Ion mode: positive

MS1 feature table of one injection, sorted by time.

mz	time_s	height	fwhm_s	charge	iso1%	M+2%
141.961	275	3.2e1	6	-	-	-
111.982	275	2.4e1	4	-	-	-
423.121	275	9.7e0	4	-	-	-
840.104	277	1.1e1	3	-	-	-
110.019	278	1.0e1	7	-	-	-
611.153	279	2.7e1	4	-	-	-
520.195	280	3.6e1	3	-	-	-
169.981	280	1.3e1	7	-	-	-
159.966	280	9.5e0	3	-	-	-
171.991	280	1.0e1	9	-	-	-
608.381	282	2.1e1	2	-	-	-
112.015	283	1.6e1	11	-	-	-
128.951	284	5.2e1	31	-	-	-
595.160	284	4.9e1	16	-	-	-
186.957	284	3.6e1	8	-	-	-
471.093	284	1.2e1	3	-	-	-
655.186	285	4.7e1	4	1	33	-
831.227	285	1.1e1	3	-	-	-
112.956	286	1.1e1	9	-	-	-
145.932	286	1.1e1	9	-	-	-
111.985	286	1.6e1	11	-	-	-
801.226	287	1.7e1	2	-	-	-
111.018	287	3.6e1	11	-	-	-
577.153	288	4.7e1	15	1	30	-
141.956	288	3.4e1	6	-	-	-
169.973	288	1.5e1	7	-	-	-
596.182	288	1.2e1	3	-	-	-
114.969	289	1.2e1	10	-	-	-
171.992	289	1.0e1	8	-	-	-
100.507	289	1.1e1	9	-	-	-
154.991	290	1.5e1	3	-	-	-
856.138	291	3.3e1	3	-	-	-
147.043	291	2.5e1	4	-	-	-
375.005	291	1.3e1	4	-	-	-
429.069	291	1.7e1	4	-	-	-
851.256	291	1.3e1	3	-	-	-
815.200	292	3.5e1	3	-	-	-
833.204	292	3.0e1	4	-	-	-
787.218	292	1.4e1	3	-	-	-
1657.363	292	1.4e1	2	-	-	-
1624.358	292	3.6e1	2	-	-	-
565.142	292	1.2e1	6	-	-	-
797.662	293	2.9e1	3	2	59	-
1541.419	293	1.5e1	3	-	-	-
405.075	293	1.0e1	3	-	-	-
100.509	293	9.3e0	3	-	-	-
115.964	294	1.3e1	6	-	-	-
159.965	294	1.1e1	5	-	-	-
385.129	294	4.0e1	3	-	-	-
624.282	294	2.8e1	6	-	-	-
656.180	295	5.0e1	3	-	-	-
111.978	295	1.5e1	3	-	-	-
677.181	295	2.8e1	3	-	-	-
110.016	295	1.3e1	9	-	-	-
463.121	296	2.5e1	3	-	-	-
515.158	297	4.5e1	3	-	-	-
273.168	297	1.5e1	4	-	-	-
186.957	298	3.0e1	6	-	-	-
495.136	298	1.6e1	3	-	-	-
141.959	299	3.5e1	25	-	-	-
114.967	299	1.4e1	7	-	-	-
991.259	299	1.3e1	3	-	-	-
112.956	299	1.1e1	7	-	-	-
355.121	299	2.5e1	5	-	-	-
595.169	300	5.2e1	9	1	35	6
112.013	300	1.7e1	6	-	-	-
112.017	300	1.5e1	23	-	-	-
624.269	301	2.1e1	3	-	-	-
158.004	301	1.0e1	6	-	-	-
438.104	301	1.8e1	3	-	-	-
189.089	302	1.6e1	3	-	-	-
565.151	302	4.1e1	4	-	-	-
493.133	302	2.4e1	3	-	-	-
569.307	303	2.8e1	3	-	-	-
186.959	306	3.2e1	7	-	-	-
447.181	307	3.8e1	3	-	-	-
127.038	307	1.0e1	2	-	-	-
156.962	308	1.2e1	5	-	-	-
569.181	308	5.0e1	2	-	-	-
111.987	308	2.1e1	6	-	-	-
112.014	308	1.6e1	4	-	-	-
550.245	308	1.2e1	3	-	-	-
393.201	309	2.4e1	3	-	-	-
803.210	309	1.6e1	5	-	-	-
143.957	309	1.0e1	4	-	-	-
186.955	310	3.7e1	10	-	-	-
655.178	310	1.6e1	6	-	-	-
112.016	310	1.8e1	10	-	-	-
655.190	310	1.3e1	5	-	-	-
184.987	310	1.0e1	13	-	-	-
171.993	310	1.0e1	5	-	-	-
128.952	311	4.8e1	9	-	-	-
110.019	312	1.3e1	14	-	-	-
111.983	314	2.2e1	6	-	-	-
105.032	315	3.7e1	2	-	-	-
550.245	315	3.7e1	6	-	-	-
801.234	315	2.0e1	4	-	-	-
401.159	315	1.5e1	4	-	-	-
145.934	315	1.1e1	4	-	-	-
891.178	316	2.5e1	3	-	-	-
154.990	316	1.6e1	6	-	-	-
115.962	316	1.1e1	6	-	-	-
829.176	317	4.2e1	4	1	34	-
330.073	318	2.1e1	2	-	-	-
1284.737	318	1.0e1	3	-	-	-
757.203	318	3.7e1	4	1	43	-
525.124	318	3.5e1	3	-	-	-
590.078	318	3.4e1	3	-	-	-
589.076	318	3.2e1	3	-	-	-
1499.357	318	1.5e1	2	-	-	-
522.242	319	3.1e1	5	-	-	-
633.089	319	2.3e1	4	-	-	-
332.086	319	2.3e1	4	-	-	-
110.021	320	1.0e1	4	-	-	-
558.060	320	1.6e1	4	-	-	-
112.013	321	1.9e1	4	-	-	-
186.954	321	3.6e1	4	-	-	-
112.963	321	1.4e1	3	-	-	-
117.937	322	9.6e0	5	-	-	-
835.263	324	3.6e1	3	-	-	-
185.114	324	2.4e1	4	-	-	-
520.235	324	3.0e1	5	-	-	-
520.227	325	3.6e1	7	-	-	-
128.952	325	5.1e1	18	-	-	-
112.015	325	2.1e1	7	-	-	-
111.983	325	1.9e1	2	-	-	-
156.967	325	1.3e1	3	-	-	-
169.973	326	1.1e1	6	-	-	-
115.964	326	1.5e1	8	-	-	-
684.182	327	2.7e1	3	-	-	-
463.119	327	1.8e1	2	-	-	-
112.959	327	1.2e1	6	-	-	-
171.994	328	1.2e1	5	-	-	-
154.990	329	1.6e1	6	-	-	-
744.213	330	3.1e1	3	-	-	-
241.884	330	1.3e1	6	-	-	-
494.133	332	4.4e1	4	1	20	-
711.177	332	4.1e1	3	1	43	-
711.191	332	4.6e1	5	1	38	-
671.191	332	3.5e1	3	-	-	-
714.193	332	3.4e1	3	-	-	-
745.200	332	2.6e1	4	-	-	-
141.962	333	3.2e1	7	-	-	-
112.018	334	1.9e1	8	-	-	-
115.967	334	1.7e1	8	-	-	-
801.229	335	5.0e1	3	1	55	-
112.956	335	1.2e1	7	-	-	-
143.962	335	1.0e1	5	-	-	-
241.889	336	1.1e1	3	-	-	-
158.001	337	1.2e1	3	-	-	-
114.968	337	1.2e1	5	-	-	-
660.205	338	4.8e1	4	-	-	-
169.975	338	1.3e1	10	-	-	-
110.015	338	1.6e1	5	-	-	-
719.224	339	5.0e1	3	-	-	-
720.215	339	2.3e1	3	-	-	-
100.508	339	1.2e1	19	-	-	-
186.957	341	4.3e1	21	-	-	-
112.015	341	2.0e1	21	-	-	-
568.183	341	1.1e1	6	-	-	-
791.285	342	1.1e1	5	-	-	-
741.194	342	3.7e1	3	-	-	-
741.211	343	2.9e1	4	-	-	-
156.967	343	1.5e1	7	-	-	-
671.180	343	1.2e1	3	-	-	-
711.192	343	3.6e1	3	-	-	-
112.958	344	1.3e1	8	-	-	-
171.997	345	1.1e1	4	-	-	-
111.985	346	2.4e1	4	-	-	-
171.993	346	1.6e1	10	-	-	-
139.987	347	1.4e1	5	-	-	-
100.506	348	1.2e1	4	-	-	-
154.990	349	1.8e1	5	-	-	-
169.979	349	1.7e1	14	-	-	-
111.988	351	1.9e1	3	-	-	-
115.965	351	1.6e1	9	-	-	-
493.136	351	1.1e1	5	-	-	-
141.959	352	3.9e1	24	-	-	-
100.508	352	1.1e1	8	-	-	-
171.994	353	1.3e1	5	-	-	-
145.928	354	1.2e1	6	-	-	-
775.196	354	1.4e1	5	-	-	-
111.522	355	1.1e1	4	-	-	-
112.957	355	1.2e1	9	-	-	-
158.000	356	1.0e1	9	-	-	-
689.202	356	1.7e1	4	-	-	-
111.984	356	1.6e1	6	-	-	-
115.960	356	1.5e1	4	-	-	-
159.967	357	1.3e1	6	-	-	-
1461.666	357	5.2e1	4	-	-	-
186.955	358	4.3e1	10	-	-	-
110.016	358	1.9e1	8	-	-	-
1464.437	358	1.7e1	3	-	-	-
141.962	359	3.7e1	8	-	-	-
687.192	359	3.3e1	4	-	-	-
745.194	359	2.2e1	4	-	-	-
171.989	359	1.4e1	5	-	-	-
688.210	360	9.9e0	3	-	-	-
111.980	360	2.4e1	9	-	-	-
282.053	360	2.3e1	3	-	-	-
